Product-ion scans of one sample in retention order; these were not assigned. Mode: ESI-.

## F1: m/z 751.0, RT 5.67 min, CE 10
[750.9,100]; [586.9,80]; [730.8,77]; [547.0,69]; [526.9,53]; [473.0,45]; [369.5,41]; [690.9,41]; [424.0,35]; [544.9,34]; [670.9,34]; [524.9,33]; [582.8,33]; [466.9,32]; [606.9,32]; [303.0,31]; [313.0,31]; [383.0,30]; [445.0,30]; [424.9,29]; [542.9,29]; [464.9,27]; [528.9,27]; [492.9,26]; [630.9,26]; [650.9,26]; [319.0,24]; [327.0,23]

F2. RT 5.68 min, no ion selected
[358.9,100]; [573.1,67]; [560.2,50]; [398.8,48]; [777.8,45]; [418.8,40]; [540.2,35]; [383.0,30]; [390.6,25]; [506.4,25]; [607.6,25]; [340.2,22]; [406.0,20]; [379.0,15]; [470.6,12]; [805.6,12]; [782.0,10]; [363.5,5]

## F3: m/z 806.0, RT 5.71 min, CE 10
[805.8,100]; [785.8,70]; [581.9,63]; [619.9,60]; [475.9,56]; [745.9,53]; [465.0,47]; [626.0,47]; [451.0,44]; [622.0,43]; [457.9,40]; [665.9,39]; [557.9,37]; [602.0,37]; [806.2,37]; [469.0,36]; [427.0,34]; [522.0,34]; [706.0,34]; [356.1,33]; [489.0,33]; [367.9,31]; [578.0,31]; [401.1,30]; [404.0,30]; [418.9,30]; [496.0,30]; [520.0,30]

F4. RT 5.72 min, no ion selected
[540.1,100]; [417.2,85]; [359.1,76]; [511.6,52]; [388.3,50]; [398.5,50]; [324.7,30]; [338.2,30]; [450.7,30]; [757.6,22]; [344.6,13]; [444.0,13]; [557.3,13]; [805.0,13]; [301.7,11]

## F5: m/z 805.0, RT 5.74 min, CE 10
[580.9,100]; [620.9,85]; [804.9,79]; [561.0,64]; [362.9,62]; [600.9,62]; [509.0,52]; [374.9,50]; [684.8,49]; [311.0,43]; [335.0,43]; [644.9,43]; [558.9,40]; [785.0,39]; [536.9,35]; [724.9,35]; [805.1,35]; [391.0,33]; [417.0,33]; [531.0,33]; [500.9,32]; [519.0,31]; [329.0,29]; [419.0,29]; [455.0,29]; [555.0,29]; [698.9,29]; [307.1,27]

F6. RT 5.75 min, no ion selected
[540.7,100]; [488.6,58]; [323.3,37]; [381.2,35]; [358.8,30]; [429.3,30]; [390.3,28]; [451.6,23]; [479.8,23]; [301.8,21]; [395.0,21]; [533.0,21]; [315.2,19]; [735.2,19]; [804.8,19]; [553.4,14]; [694.7,14]; [343.7,12]; [320.0,9]; [412.0,9]; [512.3,7]; [703.7,7]

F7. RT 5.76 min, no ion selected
[540.4,100]; [383.5,98]; [322.5,71]; [418.7,63]; [803.6,54]; [342.5,49]; [446.0,41]; [431.0,37]; [358.9,32]; [367.3,15]; [400.6,15]; [349.5,10]; [779.0,10]; [314.7,7]; [363.3,7]; [405.3,7]

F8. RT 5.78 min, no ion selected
[540.8,100]; [610.5,78]; [337.1,71]; [359.0,71]; [411.0,59]; [428.2,57]; [322.5,25]; [749.2,20]; [370.8,16]; [473.4,14]; [517.9,12]; [791.6,12]; [352.0,8]; [418.5,4]

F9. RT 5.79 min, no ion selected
[358.9,100]; [779.0,57]; [387.6,40]; [399.4,40]; [540.3,28]; [343.1,26]; [439.8,26]; [511.2,21]; [314.9,17]; [404.8,17]; [719.0,17]; [339.0,13]; [446.0,13]; [806.6,13]; [367.8,11]; [320.8,9]; [490.0,9]; [418.5,4]; [532.5,4]

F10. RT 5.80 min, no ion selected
[359.7,100]; [335.0,92]; [323.9,67]; [378.4,39]; [531.5,39]; [654.9,33]; [320.0,28]; [402.8,28]; [344.0,22]; [303.7,19]; [540.8,19]; [485.4,17]; [479.6,14]; [778.2,11]; [645.3,8]; [700.3,8]; [805.3,8]

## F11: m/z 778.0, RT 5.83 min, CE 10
[777.9,100]; [717.8,51]; [593.9,49]; [533.9,37]; [677.9,36]; [718.4,35]; [312.0,28]; [402.0,28]; [553.9,28]; [697.9,27]; [480.4,25]; [480.9,24]; [255.3,21]; [617.9,21]; [674.0,21]; [304.9,21]; [474.0,19]; [356.0,18]; [506.9,18]; [653.9,18]; [442.9,17]; [549.9,17]; [605.0,17]; [402.3,16]; [440.9,16]; [580.0,16]; [322.0,16]; [521.9,16]

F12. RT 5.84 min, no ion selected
[402.0,100]; [359.0,83]; [387.7,75]; [315.1,72]; [321.1,64]; [336.0,33]; [407.9,31]; [418.8,28]; [302.8,22]; [343.2,22]; [377.4,17]; [396.5,17]; [807.5,17]; [370.4,14]; [426.0,11]; [803.5,11]; [694.5,6]

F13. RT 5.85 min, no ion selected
[358.9,100]; [540.2,81]; [399.6,56]; [303.2,50]; [479.3,44]; [339.0,42]; [752.7,39]; [448.8,28]; [506.5,28]; [805.6,28]; [343.1,22]; [722.4,19]; [779.2,19]; [427.6,17]; [424.0,14]; [564.6,14]

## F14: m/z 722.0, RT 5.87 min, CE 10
[721.9,100]; [701.9,74]; [641.8,49]; [681.9,38]; [454.9,37]; [497.9,32]; [662.1,31]; [405.0,29]; [563.9,26]; [722.2,26]; [538.0,24]; [575.9,24]; [435.0,23]; [488.0,23]; [549.0,23]; [522.0,21]; [533.9,21]; [577.9,21]; [601.9,21]; [425.0,20]; [512.1,20]; [356.0,18]; [420.0,18]; [495.9,18]; [518.2,18]; [445.0,16]; [593.0,16]; [302.1,15]

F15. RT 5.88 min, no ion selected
[359.0,100]; [385.7,62]; [314.3,33]; [338.5,33]; [545.8,33]; [722.5,33]; [779.0,33]; [540.8,25]; [398.4,18]; [344.7,15]; [804.6,15]; [302.6,13]; [745.3,11]; [373.3,5]; [392.3,5]; [428.5,4]

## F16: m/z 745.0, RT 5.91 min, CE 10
[744.9,100]; [540.9,36]; [431.0,36]; [724.9,36]; [684.9,35]; [520.9,29]; [556.9,29]; [625.0,28]; [560.9,26]; [704.9,25]; [339.0,24]; [315.0,23]; [434.9,21]; [473.0,21]; [461.0,20]; [604.9,20]; [458.9,19]; [323.0,18]; [514.9,18]; [341.0,18]; [519.0,17]; [620.9,17]; [559.0,16]; [578.9,16]; [375.0,16]; [464.9,16]; [505.1,16]; [536.9,16]

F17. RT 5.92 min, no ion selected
[319.7,100]; [359.2,100]; [418.7,72]; [404.0,66]; [832.0,66]; [424.3,56]; [540.3,34]; [342.8,31]; [398.8,28]; [388.0,25]; [505.2,25]; [301.4,19]; [572.0,19]; [441.5,12]

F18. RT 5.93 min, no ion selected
[342.8,100]; [318.8,92]; [359.0,42]; [362.0,30]; [370.1,30]; [390.5,30]; [418.7,25]; [405.1,23]; [512.6,23]; [607.0,23]; [705.6,23]; [432.4,19]; [489.2,19]; [399.6,13]; [326.6,11]; [339.4,11]; [804.9,11]; [468.6,9]; [446.3,6]; [451.7,6]

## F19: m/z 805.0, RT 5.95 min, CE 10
[804.9,100]; [620.9,46]; [784.9,38]; [311.1,35]; [580.9,33]; [645.0,28]; [330.9,25]; [540.9,25]; [509.0,23]; [539.0,22]; [662.8,21]; [416.9,21]; [530.9,20]; [560.8,20]; [640.8,20]; [550.9,19]; [590.9,19]; [617.0,19]; [426.9,19]; [464.9,19]; [570.8,17]; [552.8,16]; [569.0,16]; [410.9,15]; [514.9,15]; [578.9,15]; [391.0,15]; [660.9,15]

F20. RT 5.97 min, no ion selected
[342.8,100]; [778.2,42]; [804.0,42]; [359.5,37]; [322.4,35]; [399.8,32]; [387.2,21]; [485.0,21]; [302.8,16]; [790.8,14]; [383.4,11]; [432.6,11]; [445.4,11]

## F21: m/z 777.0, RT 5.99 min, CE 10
[776.9,100]; [756.9,55]; [676.9,52]; [656.9,50]; [736.9,50]; [672.9,41]; [566.9,38]; [552.9,35]; [437.0,33]; [573.0,33]; [592.9,33]; [513.0,31]; [445.0,30]; [299.1,29]; [355.0,28]; [529.0,27]; [472.9,26]; [508.9,26]; [486.9,24]; [402.9,23]; [504.9,23]; [500.9,23]; [352.9,22]; [452.9,22]; [591.0,22]; [385.0,21]; [321.0,20]; [608.9,20]

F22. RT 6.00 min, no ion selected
[381.2,100]; [421.1,86]; [342.9,69]; [778.5,62]; [358.7,55]; [405.0,50]; [592.5,50]; [516.3,43]; [388.0,40]; [529.0,40]; [363.1,38]; [693.7,33]; [512.5,19]; [553.6,17]; [302.7,14]; [314.8,10]; [340.0,7]; [450.5,5]; [581.5,5]

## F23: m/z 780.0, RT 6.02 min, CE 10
[334.2,100]; [779.9,95]; [479.9,67]; [496.0,67]; [556.0,65]; [655.8,56]; [305.0,52]; [340.9,48]; [537.9,48]; [739.9,44]; [499.9,41]; [615.9,41]; [639.9,41]; [759.9,40]; [417.0,38]; [438.1,38]; [476.1,38]; [487.0,38]; [441.2,36]; [483.9,36]; [761.9,36]; [719.9,35]; [460.0,33]; [469.9,33]; [600.1,33]; [333.2,32]; [401.9,32]; [483.0,30]

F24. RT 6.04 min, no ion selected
[719.3,100]; [323.0,93]; [406.0,83]; [669.4,76]; [511.2,69]; [448.9,48]; [339.6,45]; [417.0,41]; [358.9,38]; [333.6,34]; [343.8,34]; [540.5,31]; [809.6,17]; [390.5,14]; [428.0,14]; [436.5,14]; [778.3,10]; [319.5,7]

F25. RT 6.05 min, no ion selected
[449.9,100]; [539.9,79]; [339.7,63]; [695.2,56]; [428.0,49]; [806.4,42]; [472.5,40]; [374.9,33]; [778.3,33]; [322.0,19]; [363.0,14]; [989.6,14]; [491.2,12]; [314.2,9]; [380.0,9]; [480.8,9]; [388.5,5]

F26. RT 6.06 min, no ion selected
[358.8,100]; [443.1,95]; [405.2,59]; [366.1,52]; [322.5,35]; [804.1,20]; [719.0,19]; [377.9,18]; [301.9,13]; [540.7,11]; [778.8,10]; [339.8,9]; [638.9,8]; [531.7,6]; [314.0,5]; [775.2,5]

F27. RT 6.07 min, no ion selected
[359.4,100]; [386.5,29]; [716.5,29]; [443.6,27]; [540.1,27]; [317.0,22]; [488.0,22]; [302.6,18]; [420.4,18]; [335.0,16]; [431.0,16]; [597.0,16]; [378.8,13]; [757.2,13]; [779.5,11]; [427.3,5]

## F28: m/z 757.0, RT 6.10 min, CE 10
[756.9,100]; [736.9,43]; [553.0,38]; [472.9,30]; [513.0,25]; [716.9,25]; [517.0,24]; [532.9,24]; [463.0,24]; [572.9,24]; [341.0,23]; [696.9,23]; [486.9,21]; [492.9,21]; [612.9,20]; [592.9,19]; [616.9,19]; [427.0,18]; [676.9,18]; [656.9,18]; [636.9,17]; [630.9,17]; [529.0,16]; [597.0,15]; [315.0,15]; [371.0,15]; [317.0,14]; [488.9,14]

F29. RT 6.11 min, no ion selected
[341.0,100]; [778.0,48]; [314.9,36]; [377.4,36]; [638.5,36]; [672.1,30]; [358.6,27]; [445.0,27]; [355.0,24]; [418.8,21]; [398.7,18]; [716.4,18]; [334.3,9]; [451.3,9]; [531.7,9]; [571.7,9]

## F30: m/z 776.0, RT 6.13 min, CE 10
[775.9,100]; [611.9,66]; [756.0,65]; [675.9,60]; [449.9,58]; [478.9,58]; [695.9,56]; [631.9,45]; [465.9,44]; [509.9,44]; [530.9,44]; [531.9,44]; [716.3,44]; [461.0,39]; [317.9,34]; [552.0,32]; [670.2,32]; [672.0,32]; [347.1,31]; [587.9,31]; [423.2,29]; [535.9,29]; [455.9,27]; [715.5,27]; [227.2,26]; [312.3,26]; [360.0,26]; [408.9,26]

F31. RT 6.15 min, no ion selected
[359.1,100]; [342.8,74]; [541.2,59]; [322.3,52]; [306.6,44]; [422.0,44]; [451.9,44]; [402.6,37]; [338.9,26]; [427.8,26]; [551.2,26]; [778.2,26]; [354.5,15]; [405.6,7]; [628.5,7]

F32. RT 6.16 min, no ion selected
[357.9,100]; [392.4,39]; [521.0,32]; [426.0,21]; [532.7,20]; [779.2,18]; [495.0,16]; [319.2,14]; [446.2,9]; [473.2,9]; [332.0,7]; [453.0,7]; [343.3,5]; [805.5,4]

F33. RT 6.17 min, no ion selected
[387.0,100]; [339.6,87]; [323.0,85]; [776.7,79]; [335.0,69]; [451.1,64]; [315.4,31]; [625.4,31]; [358.7,21]; [318.6,18]; [492.3,15]; [509.2,13]; [691.6,13]; [513.0,10]; [540.3,8]

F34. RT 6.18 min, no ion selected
[399.0,100]; [341.8,72]; [368.0,56]; [444.3,50]; [532.6,50]; [418.4,47]; [458.7,47]; [359.7,33]; [375.2,22]; [540.1,22]; [387.4,17]; [681.5,11]; [321.3,8]; [717.3,8]; [766.7,8]

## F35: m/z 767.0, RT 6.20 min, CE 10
[766.9,100]; [305.1,58]; [746.8,55]; [706.9,44]; [646.9,39]; [562.9,38]; [666.9,34]; [351.0,33]; [523.0,33]; [686.9,30]; [726.9,30]; [423.0,30]; [524.9,30]; [539.0,30]; [582.8,30]; [502.9,28]; [626.9,28]; [462.9,27]; [606.9,27]; [530.9,27]; [602.9,26]; [486.9,25]; [499.0,25]; [516.9,24]; [479.0,22]; [505.0,21]; [662.9,21]; [647.0,20]

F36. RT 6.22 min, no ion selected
[540.4,100]; [359.8,96]; [379.5,81]; [390.2,81]; [314.4,56]; [336.0,44]; [423.1,44]; [511.0,44]; [320.8,37]; [640.6,37]; [357.2,33]; [479.7,22]; [470.7,19]; [804.4,19]; [302.5,15]; [362.6,15]; [385.9,15]; [444.5,15]; [677.5,15]

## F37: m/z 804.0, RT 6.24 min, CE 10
[579.9,100]; [539.9,71]; [281.3,69]; [803.9,66]; [330.9,55]; [588.5,55]; [743.9,52]; [623.9,49]; [466.0,47]; [783.9,45]; [324.9,43]; [480.0,39]; [504.9,39]; [500.0,36]; [308.1,35]; [395.0,35]; [763.9,35]; [599.9,34]; [637.8,34]; [660.0,32]; [393.9,31]; [480.2,31]; [506.3,31]; [703.9,31]; [744.4,31]; [804.2,31]; [467.9,30]; [509.9,30]

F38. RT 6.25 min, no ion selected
[531.9,100]; [359.0,70]; [339.8,65]; [470.8,52]; [321.5,48]; [385.2,48]; [390.9,37]; [443.0,30]; [364.9,26]; [428.0,26]; [398.4,22]; [487.2,22]; [582.4,22]; [482.0,20]; [403.2,17]; [526.0,17]; [692.0,17]; [438.6,13]; [520.6,13]; [514.7,7]

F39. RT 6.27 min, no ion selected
[358.3,100]; [339.3,79]; [319.4,65]; [433.0,56]; [443.0,42]; [428.5,37]; [540.1,37]; [778.1,37]; [389.9,33]; [382.8,23]; [315.3,21]; [532.2,19]; [404.0,14]; [606.0,9]; [485.3,7]

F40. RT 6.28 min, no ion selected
[400.2,100]; [430.8,53]; [372.3,42]; [359.0,40]; [421.2,35]; [532.5,35]; [320.6,30]; [778.8,30]; [324.6,28]; [540.0,28]; [696.0,28]; [341.6,23]; [440.2,23]; [577.0,21]; [362.8,19]; [386.6,14]; [354.8,9]; [456.5,9]; [442.4,7]; [803.7,7]; [770.5,5]

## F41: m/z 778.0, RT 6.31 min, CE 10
[777.9,100]; [480.2,56]; [553.9,42]; [718.4,41]; [653.9,37]; [505.9,36]; [399.9,34]; [717.8,31]; [255.2,28]; [593.9,26]; [737.9,26]; [757.8,26]; [315.1,25]; [411.0,24]; [354.1,24]; [527.9,24]; [440.9,22]; [534.0,21]; [494.0,19]; [529.0,19]; [473.9,18]; [522.1,17]; [387.0,17]; [434.0,17]; [633.8,17]; [421.0,16]; [576.0,16]; [607.8,16]

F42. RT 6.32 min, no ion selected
[397.7,100]; [455.2,93]; [358.8,67]; [369.0,60]; [807.0,60]; [421.3,57]; [406.5,53]; [442.9,47]; [331.2,43]; [340.0,40]; [301.0,27]; [319.5,27]; [362.0,27]; [666.6,17]; [387.2,13]; [778.7,10]

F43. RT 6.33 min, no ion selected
[341.7,100]; [449.9,56]; [404.7,44]; [358.7,38]; [426.0,38]; [510.5,38]; [806.0,38]; [471.7,34]; [369.9,22]; [779.2,22]; [354.5,19]; [458.3,19]; [520.6,16]; [423.2,12]; [438.5,6]

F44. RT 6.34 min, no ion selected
[358.0,100]; [418.9,37]; [541.5,36]; [318.9,32]; [525.1,19]; [502.2,18]; [400.3,17]; [489.3,17]; [404.2,14]; [470.3,14]; [806.4,13]; [314.0,10]; [302.6,7]; [340.0,5]; [360.0,5]; [962.5,5]; [451.5,2]

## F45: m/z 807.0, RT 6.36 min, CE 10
[477.0,100]; [806.8,91]; [646.9,62]; [789.0,61]; [468.9,58]; [335.1,57]; [563.0,55]; [583.0,54]; [415.0,52]; [786.8,51]; [459.0,42]; [530.9,42]; [542.9,42]; [559.0,42]; [449.0,41]; [353.0,39]; [516.9,38]; [603.0,36]; [453.1,35]; [622.9,35]; [746.9,35]; [620.9,33]; [522.9,30]; [537.0,30]; [315.2,29]; [518.8,29]; [726.9,29]; [356.9,26]

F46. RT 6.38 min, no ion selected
[540.3,100]; [403.1,64]; [379.1,61]; [384.2,58]; [359.2,56]; [339.3,50]; [439.7,39]; [642.3,39]; [354.2,31]; [317.0,22]; [398.0,22]; [301.1,17]; [805.4,14]; [375.6,11]; [454.5,6]

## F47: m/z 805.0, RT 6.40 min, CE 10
[804.9,100]; [640.9,71]; [620.9,51]; [678.9,49]; [480.9,44]; [580.9,42]; [510.9,39]; [281.2,36]; [351.0,36]; [660.9,36]; [664.9,34]; [784.9,34]; [374.9,33]; [559.0,33]; [578.9,33]; [528.9,31]; [618.9,30]; [342.9,29]; [442.9,29]; [451.0,29]; [540.9,29]; [562.9,29]; [680.9,29]; [765.0,29]; [494.8,28]; [402.9,27]; [500.9,27]; [349.0,26]

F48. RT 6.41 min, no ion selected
[359.1,100]; [384.5,96]; [440.1,88]; [399.2,85]; [453.8,62]; [362.9,54]; [512.6,54]; [493.7,31]; [776.5,27]; [444.8,15]; [432.7,12]; [338.5,8]; [746.5,8]

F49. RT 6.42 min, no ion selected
[359.0,100]; [460.5,55]; [303.1,42]; [778.8,42]; [446.6,34]; [516.0,32]; [340.7,26]; [717.8,26]; [475.0,24]; [321.2,21]; [377.4,16]; [667.2,13]; [442.5,11]; [511.2,11]; [804.5,11]

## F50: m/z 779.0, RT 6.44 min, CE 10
[778.9,100]; [574.9,62]; [738.9,53]; [555.0,45]; [546.9,45]; [594.9,39]; [678.9,37]; [494.9,34]; [353.0,31]; [654.8,30]; [699.0,30]; [570.9,29]; [592.9,28]; [402.9,28]; [323.2,27]; [658.9,27]; [758.9,26]; [534.9,25]; [465.0,23]; [524.9,23]; [598.9,22]; [423.0,22]; [397.0,21]; [614.9,21]; [303.0,20]; [385.0,18]; [415.0,18]; [445.0,18]

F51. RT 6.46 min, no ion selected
[358.4,100]; [314.8,37]; [339.4,25]; [418.6,22]; [405.8,16]; [535.0,15]; [429.2,13]; [778.0,13]; [507.7,12]; [344.0,10]; [498.0,10]; [790.7,8]; [399.2,7]; [439.4,6]; [667.2,6]; [425.4,5]; [451.1,5]; [746.2,4]; [806.0,3]; [631.3,3]

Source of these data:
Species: Mus musculus
MS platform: ABI Sciex 5500 QTrap
Preparation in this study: Lens homogenized in PBS, chloroform/methanol extraction with NaCl phase separation, dried organic phase reconstituted in chloroform/methanol; reversed-phase C18 LC, negative mode on ABI Sciex 5500 QTrap (EMS with IDA, precursor scans).
Method: precursor scan 255, negative mode, C18
Material: embryonic eye lens
Genotype: Gpx4 knockout
Time: embryonic day 18.5
This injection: sample source: Eye lens tissue
Project: Deficiency in glutathione peroxidase 4 (GPX4) results in abnormal lens development and newborn cataract
